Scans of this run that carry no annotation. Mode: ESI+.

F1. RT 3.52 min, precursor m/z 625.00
115.0545 16
132.0806 18
160.0764 46
241.0957 32
283.0615 50
287.1113 40
313.0717 75
319.1737 22
337.0723 54
367.0820 53
379.0826 32
394.2318 56
397.0927 43
415.1030 72
433.1140 29
433.2057 27
455.0962 17
506.3321 19
577.1564 18
595.1672 21
617.1490 100
618.1528 28

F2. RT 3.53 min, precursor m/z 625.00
115.0546 29
130.0652 26
132.0807 32
142.0657 31
160.0767 82
241.0953 53
283.0611 46
287.1111 82
313.0715 65
319.1738 26
337.0710 46
367.0821 49
379.0826 29
394.2321 100
397.0927 38
415.1034 66
433.1133 24
433.2050 55
506.3320 35
539.2682 23
617.1487 95
618.1534 24

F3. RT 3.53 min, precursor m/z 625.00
84.9602 23
115.0544 27
130.0661 24
132.0451 24
132.0809 31
142.0659 31
160.0765 86
201.0481 20
241.0954 51
279.0941 21
287.1111 100
289.1625 26
313.0717 32
319.1731 20
337.0719 23
367.0825 22
394.2320 98
415.1038 31
433.2050 68
506.3328 37
539.2688 24
617.1491 44

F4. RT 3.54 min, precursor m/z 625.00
84.9600 22
115.0548 24
130.0658 23
132.0452 21
132.0809 26
142.0658 25
159.0921 18
160.0764 74
201.0486 18
229.0695 17
241.0956 44
279.0938 17
287.1111 99
289.1631 33
303.1423 20
394.2318 100
395.2349 19
433.2054 79
471.3555 21
506.3321 39
539.2700 22
617.1481 17

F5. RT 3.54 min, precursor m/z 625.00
84.9602 16
115.0546 18
117.0585 11
130.0651 18
132.0449 14
132.0802 18
142.0661 17
159.0918 13
160.0764 53
201.0486 15
229.0706 14
241.0954 31
279.0939 14
287.1107 67
289.1631 24
303.1425 12
394.2318 100
395.2342 20
433.2047 59
471.3554 17
506.3326 31
539.2701 15

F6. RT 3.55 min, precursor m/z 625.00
84.9604 11
114.0956 12
115.0546 13
130.0658 12
132.0453 11
132.0810 15
134.0602 9
142.0662 12
159.0921 10
160.0766 37
201.0487 10
229.0706 10
241.0953 23
279.0935 10
287.1113 39
289.1633 13
394.2322 100
395.2354 19
433.2053 34
471.3549 11
506.3323 23
539.2693 11

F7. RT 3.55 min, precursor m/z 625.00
84.9601 9
114.0930 8
115.0543 12
117.0578 8
130.0653 12
132.0449 11
132.0806 14
134.0604 11
142.0657 13
159.0912 9
160.0764 37
229.0703 8
241.0953 24
279.0932 7
287.1107 26
394.2317 100
395.2346 19
407.1892 7
433.2045 18
471.3551 11
506.3315 21
539.2684 8

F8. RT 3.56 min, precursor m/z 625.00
84.9603 10
114.0924 9
115.0548 16
117.0589 13
130.0658 17
132.0446 16
132.0807 19
134.0604 17
142.0657 20
159.0920 14
160.0764 55
201.0481 9
241.0957 36
279.0937 10
287.1107 23
393.2086 9
394.2320 100
395.2358 20
407.1900 10
433.2051 11
471.3557 13
506.3322 25

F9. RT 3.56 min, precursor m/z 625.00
84.9604 12
115.0543 23
117.0583 19
130.0654 27
131.0627 12
132.0450 25
132.0807 31
134.0605 22
142.0657 31
159.0920 21
160.0767 92
215.1267 12
241.0956 59
279.0945 11
287.1112 23
393.2095 21
394.2316 100
395.2348 18
407.1892 18
471.3547 14
506.3326 36
539.2678 11

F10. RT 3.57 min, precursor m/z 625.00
84.9602 11
115.0548 27
117.0587 20
130.0657 27
131.0627 11
132.0446 26
132.0808 36
134.0607 18
142.0657 32
159.0920 23
160.0766 100
215.1267 13
241.0957 68
279.0939 11
287.1107 16
393.2098 39
394.2313 77
395.2344 14
405.1729 11
407.1901 25
471.3551 11
506.3317 43

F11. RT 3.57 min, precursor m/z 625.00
84.9601 12
115.0545 25
117.0583 19
130.0655 29
132.0447 27
132.0809 36
134.0605 13
142.0659 35
159.0922 25
160.0768 100
170.1543 13
201.0484 13
215.1270 16
241.0956 68
279.0937 13
287.1110 13
393.2105 78
394.2298 74
405.1747 15
407.1895 34
506.3325 53
507.3356 13

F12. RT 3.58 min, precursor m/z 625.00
84.9605 10
115.0543 15
117.0583 11
130.0656 16
132.0450 14
132.0807 19
142.0660 17
159.0920 13
160.0767 55
170.1543 18
201.0486 10
215.1265 12
241.0957 36
279.0945 11
287.1108 10
393.2100 100
394.2282 65
395.2303 12
405.1736 15
407.1896 29
506.3320 46
507.3357 12

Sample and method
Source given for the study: cover crops
Method: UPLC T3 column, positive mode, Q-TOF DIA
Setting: hydroponic
Material: root exudate
Data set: CoverCrop RootExudates LCMS/MS DIA
Keywords: cover crops, root exudates
